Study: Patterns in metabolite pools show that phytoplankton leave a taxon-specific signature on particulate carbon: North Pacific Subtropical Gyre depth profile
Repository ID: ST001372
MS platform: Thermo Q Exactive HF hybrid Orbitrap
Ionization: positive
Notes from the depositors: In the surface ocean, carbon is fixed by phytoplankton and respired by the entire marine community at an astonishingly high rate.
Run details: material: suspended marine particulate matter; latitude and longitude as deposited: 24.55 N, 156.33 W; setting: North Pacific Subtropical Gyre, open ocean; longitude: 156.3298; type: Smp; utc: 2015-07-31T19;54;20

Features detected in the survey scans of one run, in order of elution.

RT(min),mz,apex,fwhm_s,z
8.90,295.191,8.6e4,3,-
8.90,371.222,6.1e4,3,-
8.90,267.159,7.8e4,2,-
8.90,396.275,7.6e4,3,1
8.90,344.243,4.3e4,3,-
8.91,351.217,2.0e5,3,1
8.91,141.047,6.8e4,4,-
8.92,94.546,9.6e4,7,-
8.94,289.107,9.5e4,3,1
8.94,309.170,8.3e4,3,1
8.94,325.238,4.9e4,3,-
8.95,307.227,5.9e4,3,-
8.96,135.097,3.7e5,3,1
8.96,359.243,3.1e5,3,1
8.96,192.096,3.1e5,3,1
8.96,156.991,1.5e5,3,-
8.96,193.102,1.1e5,3,-
8.96,268.180,1.0e5,3,-
8.96,216.096,8.5e4,2,-
8.96,419.243,7.7e4,3,1
8.96,358.237,4.2e4,3,-
8.96,95.050,1.8e5,3,-
8.96,313.179,1.5e5,3,-
8.96,307.097,1.2e5,3,1
8.96,134.090,5.9e4,3,-
8.96,311.185,4.5e4,3,-
8.97,249.149,5.1e4,3,-
8.97,231.138,4.8e4,3,-
8.98,127.039,1.7e5,1,-
8.98,105.043,1.1e5,3,-
8.98,216.096,8.7e4,2,-
8.98,213.018,5.0e4,1,-
8.98,110.060,4.1e4,2,-
9.00,109.524,5.6e4,6,-
9.01,156.991,1.4e5,3,-
9.03,273.112,7.4e4,3,-
9.04,368.244,4.0e4,3,-
9.05,141.047,1.1e5,1,-
9.05,419.243,7.9e4,3,1
9.05,396.275,5.1e4,6,-
9.07,230.248,6.8e4,4,-
9.07,124.544,2.6e5,361,-
9.07,166.991,4.7e4,265,-
9.08,156.991,1.5e5,4,-
9.08,434.254,3.9e4,3,-
9.09,127.039,5.5e5,1,-
9.09,136.062,4.8e5,3,1
9.09,95.050,2.3e5,4,1
9.09,111.044,1.9e5,2,-
9.09,141.047,1.3e5,3,-
9.09,417.228,1.0e5,3,1
9.09,98.985,1.0e5,664,-
9.09,327.008,5.9e4,6,-
9.09,99.045,5.9e4,2,-
9.09,145.050,4.1e4,2,-
9.09,113.024,4.0e4,1,-
9.10,188.564,1.8e5,3,-
9.10,209.077,1.0e5,10,-
9.10,354.228,5.9e4,3,-
9.10,274.090,5.8e4,9,-
9.10,329.005,5.8e4,7,-
9.10,326.196,4.3e4,3,-
9.11,111.021,3.7e5,276,-
9.11,188.564,1.4e5,2,-
9.11,272.222,5.6e4,3,-
9.12,376.260,1.6e5,3,1
9.12,393.286,1.2e5,3,1
9.12,309.170,1.1e5,2,1
9.13,94.546,1.1e5,12,-
9.13,421.318,8.9e4,3,1
9.14,368.243,1.1e5,3,1
9.14,167.107,6.1e4,4,-
9.14,351.217,1.6e5,3,1
9.14,396.275,1.4e5,3,1
9.14,498.328,1.3e5,4,1
9.14,305.211,6.7e4,2,-
9.14,373.199,5.1e4,3,-
9.15,188.564,1.7e5,9,-
9.15,156.991,1.5e5,5,-
9.17,216.096,6.0e4,9,-
9.18,297.206,5.3e4,3,-
9.20,90.009,4.2e4,9,-
9.21,136.062,5.5e5,1,-
9.21,95.050,2.6e5,7,-
9.21,127.039,2.3e5,1,-
9.21,141.047,1.7e5,1,-
9.21,195.123,1.4e5,103,-
9.21,105.043,6.1e4,2,-
9.21,126.055,5.5e4,2,-
9.21,417.227,2.4e5,3,1
9.21,399.217,4.5e4,3,-
9.22,208.099,3.3e5,3,2
9.22,228.612,1.8e5,3,2
9.22,371.222,8.2e4,3,1
9.22,353.211,6.0e4,3,1
9.22,390.136,4.4e4,2,-
9.23,431.163,7.5e4,2,-
9.23,415.191,4.5e4,3,-
9.23,94.546,9.8e4,8,-
9.23,216.095,5.0e4,7,-
